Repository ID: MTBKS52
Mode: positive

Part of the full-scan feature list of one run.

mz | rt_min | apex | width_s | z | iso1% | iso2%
148.060 | 1.51 | 1.5e1 | 7 | - | - | -
229.160 | 1.51 | 3.9e1 | 6 | - | - | -
347.984 | 1.51 | 1.0e1 | 3 | - | - | -
201.965 | 1.52 | 3.5e1 | 4 | - | - | -
113.973 | 1.52 | 2.7e1 | 3 | - | - | -
102.095 | 1.52 | 1.9e1 | 3 | - | - | -
191.985 | 1.52 | 8.1e0 | 5 | - | - | -
780.932 | 1.53 | 4.1e0 | 4 | - | - | -
281.062 | 1.55 | 5.1e0 | 5 | - | - | -
332.148 | 1.56 | 1.4e1 | 4 | - | - | -
158.967 | 1.57 | 3.2e1 | 6 | - | - | -
158.971 | 1.58 | 3.3e1 | 13 | - | - | -
155.014 | 1.58 | 1.9e1 | 5 | - | - | -
153.044 | 1.58 | 1.1e1 | 5 | - | - | -
263.967 | 1.58 | 7.1e0 | 4 | - | - | -
147.073 | 1.58 | 6.1e0 | 4 | - | - | -
118.956 | 1.58 | 5.1e0 | 5 | - | - | -
292.134 | 1.59 | 4.1e0 | 3 | - | - | -
215.022 | 1.60 | 7.1e0 | 4 | - | - | -
131.052 | 1.61 | 6.1e0 | 6 | - | - | -
120.069 | 1.61 | 4.1e0 | 3 | - | - | -
130.969 | 1.62 | 1.5e1 | 5 | - | - | -
271.027 | 1.62 | 9.2e0 | 5 | - | - | -
228.978 | 1.63 | 2.7e1 | 4 | - | - | -
114.972 | 1.63 | 6.4e0 | 3 | - | - | -
106.054 | 1.64 | 4.9e0 | 2 | - | - | -
155.009 | 1.65 | 1.9e1 | 6 | - | - | -
125.027 | 1.65 | 5.1e0 | 2 | - | - | -
337.104 | 1.66 | 9.9e0 | 3 | - | - | -
140.961 | 1.66 | 7.1e0 | 4 | - | - | -
139.972 | 1.67 | 1.0e1 | 10 | - | - | -
332.142 | 1.67 | 6.1e0 | 5 | - | - | -
130.974 | 1.68 | 2.2e1 | 8 | - | - | -
121.067 | 1.68 | 1.5e1 | 5 | - | - | -
524.208 | 1.68 | 6.1e0 | 4 | - | - | -
128.035 | 1.70 | 4.1e0 | 5 | - | - | -
121.072 | 1.71 | 1.7e1 | 7 | - | - | -
202.960 | 1.71 | 7.1e0 | 5 | - | - | -
224.074 | 1.71 | 5.1e0 | 4 | - | - | -
514.142 | 1.72 | 1.3e1 | 6 | - | - | -
135.948 | 1.72 | 6.1e0 | 5 | - | - | -
643.190 | 1.73 | 2.0e1 | 4 | - | - | -
127.047 | 1.73 | 9.1e0 | 4 | - | - | -
112.966 | 1.73 | 7.1e0 | 5 | - | - | -
129.030 | 1.75 | 7.5e0 | 4 | - | - | -
102.095 | 1.76 | 1.8e1 | 19 | - | - | -
107.963 | 1.76 | 4.1e0 | 4 | - | - | -
145.931 | 1.78 | 1.0e1 | 6 | - | - | -
143.040 | 1.78 | 7.1e0 | 6 | - | - | -
114.976 | 1.79 | 1.1e1 | 3 | - | - | -
117.939 | 1.79 | 8.3e0 | 5 | - | - | -
128.044 | 1.79 | 5.1e0 | 4 | - | - | -
124.046 | 1.79 | 5.1e0 | 4 | - | - | -
139.967 | 1.80 | 7.1e0 | 4 | - | - | -
696.094 | 1.81 | 1.2e1 | 5 | - | - | -
185.955 | 1.81 | 1.2e1 | 5 | - | - | -
313.586 | 1.81 | 1.0e1 | 5 | - | - | -
290.576 | 1.81 | 7.1e0 | 2 | - | - | -
130.054 | 1.82 | 3.4e1 | 8 | - | - | -
185.011 | 1.82 | 1.0e1 | 5 | - | - | -
201.016 | 1.82 | 8.1e0 | 5 | - | - | -
104.110 | 1.82 | 5.1e0 | 7 | - | - | -
102.131 | 1.83 | 7.1e0 | 4 | - | - | -
186.969 | 1.84 | 1.2e1 | 6 | - | - | -
156.013 | 1.84 | 5.1e0 | 6 | - | - | -
229.159 | 1.85 | 4.4e1 | 8 | - | - | -
115.042 | 1.85 | 5.1e0 | 3 | - | - | -
205.041 | 1.86 | 4.2e1 | 8 | - | - | -
283.136 | 1.87 | 1.2e1 | 3 | - | - | -
145.049 | 1.87 | 7.1e0 | 3 | - | - | -
612.080 | 1.87 | 5.1e0 | 4 | - | - | -
119.056 | 1.88 | 3.4e1 | 3 | - | - | -
130.057 | 1.88 | 2.9e1 | 6 | - | - | -
355.082 | 1.89 | 3.7e1 | 4 | - | - | -
217.962 | 1.89 | 2.0e1 | 5 | - | - | -
259.046 | 1.89 | 2.0e1 | 4 | - | - | -
275.019 | 1.89 | 1.0e1 | 4 | - | - | -
142.015 | 1.89 | 8.1e0 | 5 | - | - | -
156.072 | 1.89 | 4.1e0 | 4 | - | - | -
213.988 | 1.89 | 3.5e1 | 4 | - | - | -
538.144 | 1.89 | 2.2e1 | 4 | - | - | -
387.953 | 1.89 | 6.1e0 | 4 | - | - | -
159.034 | 1.90 | 1.5e1 | 9 | - | - | -
129.027 | 1.90 | 1.0e1 | 6 | - | - | -
107.072 | 1.91 | 6.5e0 | 4 | - | - | -
115.963 | 1.91 | 5.7e0 | 4 | - | - | -
213.136 | 1.92 | 9.1e0 | 5 | - | - | -
141.016 | 1.93 | 8.1e0 | 3 | - | - | -
113.035 | 1.93 | 4.5e0 | 5 | - | - | -
113.970 | 1.94 | 4.4e1 | 15 | - | - | -
169.019 | 1.94 | 4.0e1 | 4 | - | - | -
241.163 | 1.94 | 3.1e1 | 5 | - | - | -
159.039 | 1.94 | 1.5e1 | 4 | - | - | -
145.936 | 1.94 | 9.1e0 | 4 | - | - | -
337.096 | 1.94 | 5.1e0 | 6 | - | - | -
100.517 | 1.95 | 4.1e0 | 4 | - | - | -
636.088 | 1.96 | 5.1e0 | 6 | - | - | -
121.069 | 1.98 | 1.0e1 | 2 | - | - | -
247.135 | 2.00 | 2.2e1 | 4 | - | - | -
185.951 | 2.00 | 9.6e0 | 7 | - | - | -
